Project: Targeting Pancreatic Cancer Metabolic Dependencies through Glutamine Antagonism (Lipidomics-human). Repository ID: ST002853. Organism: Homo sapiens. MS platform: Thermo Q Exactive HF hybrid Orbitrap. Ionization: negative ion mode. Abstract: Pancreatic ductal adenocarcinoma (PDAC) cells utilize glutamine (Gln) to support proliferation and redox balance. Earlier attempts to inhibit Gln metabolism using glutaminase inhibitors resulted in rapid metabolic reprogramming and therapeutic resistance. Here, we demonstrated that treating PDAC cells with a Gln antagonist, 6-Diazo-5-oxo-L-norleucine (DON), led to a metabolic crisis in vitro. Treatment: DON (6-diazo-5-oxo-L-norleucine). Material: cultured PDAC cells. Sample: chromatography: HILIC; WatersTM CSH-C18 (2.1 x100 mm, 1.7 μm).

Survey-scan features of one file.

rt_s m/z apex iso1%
155 148.0502 2.7e5 -
155 122.0346 2.5e5 -
155 77.7525 2.4e5 -
155 309.1524 2.3e5 -
155 150.0658 2.1e5 -
155 77.7293 2.1e5 -
155 189.0773 2.0e5 -
155 213.0886 2.0e5 -
155 147.0659 1.9e5 -
155 147.0667 1.9e5 -
155 198.0776 1.8e5 -
155 77.7634 1.8e5 -
155 177.0770 1.7e5 -
155 190.0725 1.6e5 -
155 144.0552 1.6e5 -
155 225.0885 1.6e5 -
155 123.0550 1.5e5 -
155 175.0612 1.5e5 -
155 210.0775 1.5e5 -
155 146.0709 1.5e5 -
155 121.5148 1.5e5 -
155 716.5203 1.5e5 53
155 172.0616 1.4e5 -
157 255.2325 5.3e7 17
157 83.0238 6.4e5 -
157 82.0398 4.8e5 -
157 311.2689 4.5e5 15
157 325.2913 4.4e5 -
157 92.0239 4.2e5 -
157 283.3511 3.1e5 14
157 121.4487 3.0e5 -
157 121.4920 2.6e5 -
157 136.0501 2.4e5 -
157 81.0445 2.4e5 -
157 305.1751 2.3e5 30
157 311.0660 2.3e5 -
157 339.3140 2.0e5 -
157 241.2164 1.9e5 22
157 297.2455 1.6e5 -
159 326.3057 3.2e6 15
159 253.2167 1.4e6 13
159 295.2271 4.9e5 18
159 374.2437 3.7e5 28
159 283.1793 2.7e5 -
159 121.4470 2.4e5 -
159 77.7515 2.3e5 -
159 277.1435 1.5e5 -
161 298.2747 4.9e6 12
161 227.2009 3.0e6 9
161 257.1749 9.3e5 10
161 315.2895 4.7e5 17
161 236.1046 3.2e5 14
161 221.1538 2.0e5 -
161 248.0793 1.6e5 36
161 121.4703 1.5e5 -
161 341.3051 1.4e5 -
162 293.1754 3.7e6 10
162 299.2011 3.2e6 16
162 199.1696 6.4e5 11
162 270.2430 1.8e5 18
167 303.2323 1.4e6 15
167 219.1747 1.0e6 11
167 171.1382 3.9e5 -
167 255.3043 2.4e5 -
167 597.3024 1.5e5 33
172 149.0960 2.4e6 4
172 157.1223 4.9e5 5
174 163.0754 3.8e6 5
174 436.2820 1.4e5 23
175 148.0517 2.3e6 4
175 165.0400 1.6e5 -
176 478.2926 2.1e5 -
178 305.1179 8.9e5 11
179 121.0507 5.2e5 -
179 171.0668 2.9e5 -
179 157.0510 1.8e5 -
179 556.3234 1.7e5 -
180 133.0646 5.9e5 6
180 167.1069 1.4e5 -
182 165.0911 2.4e5 7
184 242.1754 1.8e5 9
186 109.0394 6.7e5 -
186 145.0508 6.0e5 3
186 91.0289 4.6e5 -
186 133.0508 2.8e5 -
186 92.0241 2.8e5 -
186 107.0429 2.5e5 -
187 131.0351 4.9e5 -
187 163.0618 2.7e5 -
187 105.0445 1.5e5 -
188 106.0593 1.7e5 -
190 164.9771 2.7e6 1
191 199.0757 1.4e7 14
191 93.0334 2.5e6 4
191 194.9879 5.6e5 -
191 227.0706 4.3e5 10
193 199.0261 1.8e5 14
193 199.1277 1.6e5 -
197 237.1235 3.7e5 8
197 129.0543 2.5e5 -
197 202.1073 2.0e5 -
197 236.0917 1.5e5 -
197 199.1258 1.5e5 -
198 112.9626 1.4e6 2
199 68.9945 1.8e7 1
201 112.9843 6.9e7 2
201 146.0235 6.5e5 3
202 68.9841 4.9e5 -
202 213.9628 4.1e5 8
205 112.9630 1.1e6 -
205 68.9843 4.1e5 -
205 69.0051 3.9e5 -
207 112.9626 1.1e6 -
207 202.0282 2.1e5 -
208 113.0066 5.6e5 -
214 121.0282 2.0e6 3
215 150.0008 4.6e6 4
217 148.9998 6.3e5 -
223 74.9896 1.6e5 -
224 165.9781 7.1e6 6
225 107.0351 2.1e6 -
225 83.0239 3.2e5 -
226 106.0399 4.7e6 -
226 109.0395 4.8e5 -
226 172.9905 1.5e5 -
232 132.0555 7.1e5 3
232 145.0508 4.5e5 -
232 131.0351 3.7e5 -
232 121.0507 3.5e5 -
232 91.0289 3.3e5 -
232 120.0554 2.5e5 -
232 133.0507 2.2e5 -
232 157.0511 1.9e5 -
232 118.0398 1.9e5 -
232 130.0398 1.8e5 -
232 171.0668 1.8e5 4
232 105.0446 1.5e5 -
233 107.0429 2.0e5 -
233 163.0616 1.7e5 -
241 249.0874 1.8e5 -
241 353.0480 1.4e5 16
248 82.0399 1.9e5 -
252 92.0242 2.1e5 -
266 133.0508 1.6e5 -
272 215.1032 9.6e5 -
307 80.9640 1.5e5 -
309 133.9906 8.6e5 1
310 168.0657 5.7e5 3
313 233.0595 2.1e5 5
321 165.9780 1.5e5 -
324 145.0508 2.2e5 3
324 91.0288 2.0e5 -
324 131.0350 1.7e5 3
328 166.0170 1.1e7 4
331 201.0874 8.0e5 -
331 166.0551 1.9e5 9
331 165.9780 1.6e5 -
336 111.0187 4.2e5 2
338 109.0395 5.6e5 -
338 132.0555 5.1e5 -
338 145.0508 4.3e5 2
338 91.0289 3.0e5 2
338 131.0351 2.5e5 -
338 121.0507 2.5e5 -
338 92.0241 2.3e5 -
338 133.0507 1.6e5 -
338 163.0617 1.6e5 -
338 107.0429 1.6e5 -
351 134.0461 2.7e6 3
355 132.0113 2.3e5 -
363 218.1029 3.0e6 8
363 110.9745 2.6e5 -
367 108.0554 2.1e5 2
368 124.0062 1.3e6 1
368 152.0455 3.9e5 1
379 166.0533 8.9e5 -
385 84.9500 1.6e5 -
386 181.0498 2.5e6 7
386 82.9530 4.9e5 -
397 116.9273 1.8e5 -
399 401.0769 2.1e5 15
402 111.0187 9.1e5 2
403 306.0572 3.7e5 5
404 243.0616 3.9e5 6
405 408.1399 2.3e5 17
407 164.0343 2.9e5 4
408 160.0605 7.8e5 -
411 164.0706 2.4e7 10
411 147.0440 1.1e6 3
411 351.1316 2.1e5 -
412 174.0979 3.6e6 -
412 338.0361 3.2e5 6
415 107.0350 8.7e5 -
417 123.9008 2.1e5 -
421 89.0232 3.0e6 2
427 172.9570 1.4e6 -
429 154.9463 6.5e5 -
429 105.9347 1.7e5 -
440 130.1126 2.8e5 -
442 130.0591 3.8e5 7
444 222.8732 1.5e5 -
445 146.9647 4.1e6 -
445 225.9257 5.1e5 -
445 209.9482 4.8e5 8
446 130.1131 4.3e5 6
447 128.0083 1.9e5 -
449 130.0596 4.0e5 8
450 128.0603 2.6e5 -
454 134.0478 5.6e5 -
455 128.0341 1.4e7 6
455 213.0121 3.8e5 3
455 150.0161 2.4e5 4
461 267.0730 5.1e5 7
462 130.1131 2.9e5 -
465 296.0731 1.8e6 5
466 130.1126 3.6e5 -
467 130.0590 4.5e5 7
469 143.0450 1.2e6 1
469 233.0772 6.7e5 6
470 269.0537 1.6e5 6
472 130.0861 2.3e7 7
472 137.1033 2.5e6 -
472 378.1141 1.8e5 11
474 144.0291 1.7e6 1
474 203.0666 7.3e5 4
474 82.0286 3.6e5 3
475 126.0184 1.8e6 3
475 130.0598 3.9e5 -
475 130.1132 3.6e5 -
476 126.9038 6.3e5 -
478 130.1122 2.3e5 -
479 146.0447 7.3e6 4
479 116.0340 4.6e5 -
480 74.0235 3.0e5 -
480 98.0234 1.6e5 -
484 106.0398 9.6e5 2
484 107.0350 4.6e5 -
487 148.0426 4.4e6 3
487 154.0565 1.4e6 -
488 194.9051 1.4e6 -
488 322.0079 2.1e5 7
489 203.0818 5.4e6 12
493 225.0638 3.4e5 8
494 232.9239 1.9e5 -
497 155.0451 5.1e5 1
501 172.9570 1.6e6 -
501 154.9463 7.6e5 -
503 118.9168 2.6e5 -
503 95.9788 1.8e5 -
504 242.0776 2.3e5 6
507 151.0251 7.3e5 1
511 170.0562 4.6e5 2
511 156.9423 1.9e5 -
511 105.9346 1.5e5 -
512 310.0355 7.5e5 8
530 143.0450 1.8e7 5
530 233.0773 1.2e7 9
530 115.0500 2.1e6 2
530 269.0541 1.2e6 4
530 165.0271 6.2e5 2
530 255.0591 4.5e5 -
531 125.0344 2.7e6 2
531 87.0551 4.7e5 2
531 143.0146 3.4e5 5
531 97.0393 1.5e5 -
532 84.0078 1.5e5 -
534 296.0731 6.6e6 6
534 143.0755 3.1e5 6
534 233.1407 1.6e5 9
535 116.0927 2.6e5 -
539 116.0704 1.3e7 5
539 122.0842 1.3e6 -
541 106.0397 5.6e5 -
541 116.0483 2.3e5 6
541 116.0935 2.2e5 7
541 107.0349 1.8e5 -
545 105.0181 8.8e5 1
554 114.0548 6.5e6 5
554 120.0686 8.7e5 -
557 283.0680 9.3e5 7
560 154.9463 8.9e5 -
560 232.9238 4.5e5 -
563 180.0214 2.4e5 -
565 272.8822 1.5e5 -
567 287.0517 3.5e6 6
567 194.9050 2.1e6 -
567 383.1219 1.7e6 13
567 76.9688 1.1e6 -
567 354.0312 9.7e5 5
567 202.0477 9.1e5 5
567 180.1090 4.3e5 9
569 180.0657 2.5e7 10
569 190.0930 3.5e6 -
569 116.9273 2.6e6 -
569 111.0187 2.2e6 2
569 393.1485 2.5e5 10
569 163.0390 1.9e5 3
569 217.9905 1.7e5 6
569 117.9273 1.6e5 8
569 195.9051 1.5e5 10
571 236.0232 1.6e5 12
572 265.0435 3.6e5 8
572 180.0214 2.8e5 14
573 135.0287 2.4e6 2
573 180.1102 2.9e5 9
581 172.9570 1.7e6 -
581 106.0398 2.7e5 -
584 245.0427 2.4e6 4
584 156.9422 1.5e5 -
585 211.0007 4.3e6 4
589 347.0427 2.5e5 27
590 118.9169 2.9e5 -
591 367.1045 3.4e5 9
591 106.0397 1.8e5 -
593 71.0126 3.4e5 -
594 113.0231 2.2e5 -
594 164.0378 1.6e5 -
595 179.0551 4.6e5 -
595 123.9008 3.8e5 -
595 89.0231 2.5e5 -
598 172.7890 1.4e5 -
600 106.0397 1.8e5 -
601 169.8331 6.5e5 -
601 167.8359 4.9e5 -
603 170.8718 3.4e5 4
604 170.7914 4.1e5 -
604 214.7823 3.6e5 -
604 216.7796 3.4e5 5
604 172.7879 2.7e5 5
604 168.7951 2.6e5 -
604 212.7847 1.6e5 -
605 176.8249 2.1e6 -
605 168.8743 2.6e5 -
607 215.0321 5.6e6 4
607 172.7892 3.4e5 -
607 136.8615 1.6e5 -
607 134.8653 1.5e5 -
608 170.7925 3.3e5 -
608 170.8734 3.1e5 4
608 80.9156 2.2e5 -
608 78.9176 1.5e5 -
609 319.0055 2.3e5 9
609 361.0059 1.5e5 12
611 208.9339 3.3e6 -
611 283.0291 7.4e5 3
611 290.0874 3.5e5 11
611 155.9101 1.8e5 16
611 209.9333 1.7e5 -
612 259.0582 3.5e5 -
612 288.9081 3.0e5 -
612 241.0588 1.8e5 -
614 313.9074 1.8e5 -
614 126.9022 1.5e5 -
615 92.9268 2.2e6 -
615 130.8880 1.8e6 5
615 146.8656 1.7e6 -
615 94.9238 1.7e6 -
615 144.8685 1.7e6 -
615 128.8909 1.5e6 5
615 312.9079 1.3e6 -
615 330.9185 1.1e6 15
615 198.9535 4.7e5 -
615 148.8625 3.8e5 -
615 336.8976 2.9e5 21
615 128.0340 2.4e5 -
615 257.9238 2.0e5 -
615 172.9570 1.8e5 -
615 262.7830 1.6e5 -
615 96.9207 1.4e5 -
617 96.9685 1.8e6 -
617 258.9206 1.5e6 -
617 232.9240 1.2e6 -
617 286.9112 1.0e6 -
617 285.0449 8.1e5 -
617 132.8666 7.8e5 -
617 98.9655 7.1e5 -
617 134.8642 4.5e5 -
617 314.9044 3.8e5 -
617 112.9843 3.1e5 -
617 276.9307 2.7e5 -
617 311.9109 2.0e5 -
617 308.0977 2.0e5 -
617 329.9216 1.7e5 -
620 217.0477 3.4e6 3
620 210.9308 1.2e6 -
620 181.0708 9.9e5 2
620 134.9220 1.8e5 -
621 194.9051 4.6e5 -
621 168.7966 2.1e5 -
622 176.8249 2.3e6 -
622 82.9529 1.3e6 -
622 132.8988 3.3e5 -
624 170.8322 2.7e7 3
624 168.8353 1.7e7 -
624 134.8934 1.1e7 -
624 174.8273 1.1e7 -
624 136.8905 4.1e6 -
624 135.8935 1.1e6 -
624 175.8273 3.1e5 -
624 197.8071 2.8e5 -
